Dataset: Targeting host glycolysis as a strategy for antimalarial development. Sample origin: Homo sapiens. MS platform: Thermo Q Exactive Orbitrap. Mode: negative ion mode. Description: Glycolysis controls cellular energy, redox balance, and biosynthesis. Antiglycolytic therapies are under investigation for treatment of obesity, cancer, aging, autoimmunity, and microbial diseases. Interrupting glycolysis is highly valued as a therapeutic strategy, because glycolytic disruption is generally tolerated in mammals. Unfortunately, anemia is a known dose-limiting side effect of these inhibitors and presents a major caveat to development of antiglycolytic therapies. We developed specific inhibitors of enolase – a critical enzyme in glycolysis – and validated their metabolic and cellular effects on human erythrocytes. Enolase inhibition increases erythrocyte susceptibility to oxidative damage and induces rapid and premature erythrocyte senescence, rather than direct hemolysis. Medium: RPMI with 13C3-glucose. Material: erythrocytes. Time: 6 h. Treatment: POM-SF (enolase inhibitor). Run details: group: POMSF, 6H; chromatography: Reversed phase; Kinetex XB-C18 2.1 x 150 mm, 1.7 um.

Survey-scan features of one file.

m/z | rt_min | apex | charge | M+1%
89.924 | 2.47 | 6.8e3 | - | -
90.922 | 2.47 | 6.7e3 | - | -
82.015 | 2.47 | 6.3e3 | - | -
164.034 | 2.49 | 6.2e3 | - | -
180.049 | 2.52 | 7.0e3 | - | -
171.065 | 2.52 | 6.8e3 | - | -
129.065 | 2.53 | 7.3e3 | - | -
116.923 | 2.53 | 7.2e3 | - | -
130.094 | 2.53 | 6.8e3 | - | -
115.021 | 2.53 | 6.6e3 | - | -
184.035 | 2.53 | 6.1e3 | - | -
131.008 | 2.53 | 5.9e3 | - | -
88.047 | 2.55 | 7.2e3 | - | -
270.942 | 2.55 | 7.2e3 | - | -
168.065 | 2.56 | 6.7e3 | - | -
116.931 | 2.57 | 6.6e3 | - | -
157.010 | 2.59 | 6.8e3 | - | -
170.027 | 2.62 | 7.5e3 | - | -
83.049 | 2.62 | 7.0e3 | - | -
138.037 | 2.62 | 6.9e3 | - | -
118.968 | 2.62 | 6.8e3 | - | -
186.051 | 2.62 | 6.4e3 | - | -
210.920 | 2.62 | 6.3e3 | - | -
192.077 | 2.62 | 5.9e3 | - | -
267.065 | 2.63 | 7.3e3 | - | -
143.990 | 2.63 | 6.5e3 | - | -
119.945 | 2.63 | 5.6e3 | - | -
61.988 | 2.64 | 6.5e3 | - | -
163.039 | 2.64 | 5.2e3 | - | -
106.979 | 2.65 | 7.0e3 | - | -
106.917 | 2.65 | 6.8e3 | - | -
116.931 | 2.65 | 6.4e3 | - | -
115.021 | 2.65 | 6.3e3 | - | -
183.040 | 2.67 | 6.3e3 | - | -
369.925 | 2.68 | 7.8e3 | - | -
232.869 | 2.68 | 7.4e3 | - | -
191.073 | 2.68 | 7.1e3 | - | -
159.065 | 2.68 | 6.4e3 | - | -
69.009 | 2.68 | 6.4e3 | - | -
154.995 | 2.68 | 5.9e3 | - | -
131.008 | 2.68 | 5.8e3 | - | -
308.072 | 2.68 | 5.4e3 | - | -
143.081 | 2.72 | 8.0e3 | - | -
142.995 | 2.72 | 5.5e3 | - | -
180.049 | 2.73 | 6.6e3 | - | -
260.103 | 2.75 | 6.3e3 | - | -
123.030 | 2.75 | 5.0e3 | - | -
172.957 | 2.76 | 7.6e3 | - | -
107.015 | 2.76 | 7.0e3 | - | -
168.029 | 2.76 | 6.8e3 | - | -
174.946 | 2.77 | 5.5e3 | - | -
181.071 | 2.77 | 5.4e3 | - | -
118.968 | 2.79 | 6.8e3 | - | -
505.988 | 2.79 | 5.9e3 | - | -
94.039 | 2.79 | 5.9e3 | - | -
264.160 | 2.79 | 5.4e3 | - | -
118.931 | 2.80 | 6.3e3 | - | -
108.055 | 2.83 | 5.7e3 | - | -
131.089 | 2.84 | 8.2e3 | - | -
141.054 | 2.84 | 6.5e3 | - | -
370.922 | 2.86 | 7.3e3 | - | -
89.924 | 2.86 | 7.2e3 | - | -
171.065 | 2.86 | 6.9e3 | - | -
167.056 | 2.86 | 6.6e3 | - | -
100.022 | 2.86 | 5.9e3 | - | -
195.051 | 2.87 | 6.2e3 | - | -
102.062 | 2.88 | 7.0e3 | - | -
143.008 | 2.88 | 6.4e3 | - | -
208.072 | 2.88 | 6.2e3 | - | -
318.974 | 2.88 | 5.5e3 | - | -
61.988 | 2.89 | 7.0e3 | - | -
157.010 | 2.91 | 6.7e3 | - | -
116.919 | 2.92 | 8.2e3 | - | -
173.045 | 2.95 | 5.3e3 | - | -
118.950 | 2.96 | 5.1e3 | - | -
